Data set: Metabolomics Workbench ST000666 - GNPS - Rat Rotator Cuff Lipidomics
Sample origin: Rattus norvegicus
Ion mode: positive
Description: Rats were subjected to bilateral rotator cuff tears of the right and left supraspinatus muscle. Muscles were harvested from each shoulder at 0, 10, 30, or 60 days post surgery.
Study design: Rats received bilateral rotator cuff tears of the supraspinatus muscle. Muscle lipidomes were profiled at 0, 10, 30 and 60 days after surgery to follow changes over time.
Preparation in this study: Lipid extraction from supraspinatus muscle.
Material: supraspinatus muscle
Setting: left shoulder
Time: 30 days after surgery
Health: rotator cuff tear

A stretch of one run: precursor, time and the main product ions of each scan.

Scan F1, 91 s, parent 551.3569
* 247.204 -> 3,
* 291.231 -> 7,
* 335.258 -> 4,
* 359.210 -> 22,
* 361.275 -> 3,
* 413.333 -> 2,
* 485.348 -> 64,
* 491.184 -> 2,
* 502.296 -> 4,
* 502.375 -> 100,
* 551.356 -> 65

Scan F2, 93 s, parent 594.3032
* 104.106 -> 3,
* 162.946 -> 3,
* 184.072 -> 2,
* 198.973 -> 1,
* 369.211 -> 2,
* 415.285 -> 38,
* 419.189 -> 3,
* 431.181 -> 2,
* 431.202 -> 1,
* 449.198 -> 3,
* 459.250 -> 9,
* 475.217 -> 2,
* 478.261 -> 8,
* 497.345 -> 1,
* 498.348 -> 5,
* 505.203 -> 1,
* 518.324 -> 18,
* 534.289 -> 11,
* 556.304 -> 18,
* 556.445 -> 5,
* 594.310 -> 100

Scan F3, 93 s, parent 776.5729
* 184.073 -> 2,
* 415.284 -> 11,
* 419.191 -> 4,
* 449.197 -> 6,
* 459.246 -> 3,
* 475.215 -> 4,
* 478.263 -> 11,
* 518.325 -> 6,
* 534.288 -> 11,
* 556.304 -> 5,
* 594.260 -> 4,
* 594.310 -> 100,
* 594.377 -> 3,
* 759.551 -> 6,
* 776.577 -> 69

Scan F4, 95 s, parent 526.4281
* 184.072 -> 45,
* 327.204 -> 2,
* 424.343 -> 3,
* 504.344 -> 4,
* 509.406 -> 3,
* 522.356 -> 100,
* 526.431 -> 12

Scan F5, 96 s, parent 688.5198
* 184.073 -> 16,
* 478.332 -> 11,
* 496.342 -> 100,
* 554.393 -> 4,
* 630.193 -> 8,
* 671.495 -> 5,
* 688.523 -> 41

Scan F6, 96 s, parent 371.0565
* 59.064 -> 7,
* 116.968 -> 11,
* 134.982 -> 2,
* 159.019 -> 13,
* 165.091 -> 8,
* 166.096 -> 3,
* 168.979 -> 3,
* 184.849 -> 7,
* 192.896 -> 3,
* 195.035 -> 100,
* 227.128 -> 11,
* 228.129 -> 10,
* 252.950 -> 5,
* 268.959 -> 3,
* 295.009 -> 5,
* 311.008 -> 26,
* 329.007 -> 24,
* 336.293 -> 6,
* 371.052 -> 77

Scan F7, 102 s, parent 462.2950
* 282.281 -> 4,
* 313.275 -> 51,
* 367.285 -> 3,
* 393.234 -> 3,
* 426.358 -> 100,
* 436.285 -> 17,
* 454.295 -> 51,
* 462.300 -> 13

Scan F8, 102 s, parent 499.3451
* 184.073 -> 7,
* 185.075 -> 6,
* 186.078 -> 5,
* 187.081 -> 3,
* 239.242 -> 3,
* 282.282 -> 2,
* 290.290 -> 3,
* 308.296 -> 5,
* 313.275 -> 40,
* 313.307 -> 2,
* 367.291 -> 6,
* 391.976 -> 3,
* 393.245 -> 4,
* 400.339 -> 5,
* 426.324 -> 3,
* 426.360 -> 100,
* 427.315 -> 2,
* 436.285 -> 18,
* 444.291 -> 4,
* 454.293 -> 54,
* 462.297 -> 26,
* 481.325 -> 3,
* 481.355 -> 6,
* 499.348 -> 58

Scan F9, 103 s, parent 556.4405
* 89.060 -> 2,
* 133.086 -> 2,
* 177.112 -> 5,
* 184.073 -> 1,
* 221.137 -> 1,
* 257.248 -> 3,
* 301.276 -> 2,
* 313.274 -> 3,
* 371.228 -> 4,
* 415.287 -> 6,
* 426.361 -> 3,
* 449.195 -> 1,
* 454.298 -> 1,
* 459.250 -> 29,
* 462.303 -> 1,
* 497.342 -> 2,
* 498.303 -> 1,
* 498.347 -> 13,
* 499.350 -> 2,
* 516.689 -> 1,
* 518.269 -> 1,
* 518.323 -> 49,
* 518.368 -> 3,
* 533.351 -> 6,
* 539.418 -> 32,
* 556.444 -> 100

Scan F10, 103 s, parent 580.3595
* 184.073 -> 27,
* 371.230 -> 4,
* 415.282 -> 4,
* 459.247 -> 5,
* 497.352 -> 2,
* 498.351 -> 9,
* 504.345 -> 6,
* 518.325 -> 14,
* 522.357 -> 100,
* 539.417 -> 21,
* 556.302 -> 2,
* 556.443 -> 77,
* 580.365 -> 20

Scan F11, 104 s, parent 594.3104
* 104.107 -> 3,
* 162.946 -> 2,
* 184.073 -> 55,
* 419.188 -> 5,
* 449.199 -> 4,
* 475.213 -> 4,
* 478.263 -> 7,
* 504.347 -> 6,
* 518.322 -> 4,
* 522.356 -> 100,
* 534.287 -> 10,
* 539.418 -> 8,
* 556.444 -> 27,
* 580.364 -> 15,
* 580.406 -> 7,
* 594.310 -> 92

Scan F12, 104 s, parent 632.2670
* 184.073 -> 25,
* 419.189 -> 6,
* 449.198 -> 7,
* 475.213 -> 4,
* 478.256 -> 7,
* 522.359 -> 27,
* 534.285 -> 5,
* 534.310 -> 4,
* 556.440 -> 8,
* 570.174 -> 3,
* 572.183 -> 3,
* 573.187 -> 2,
* 580.365 -> 7,
* 580.402 -> 3,
* 594.311 -> 100,
* 594.379 -> 95,
* 614.166 -> 2,
* 615.198 -> 4,
* 632.266 -> 13
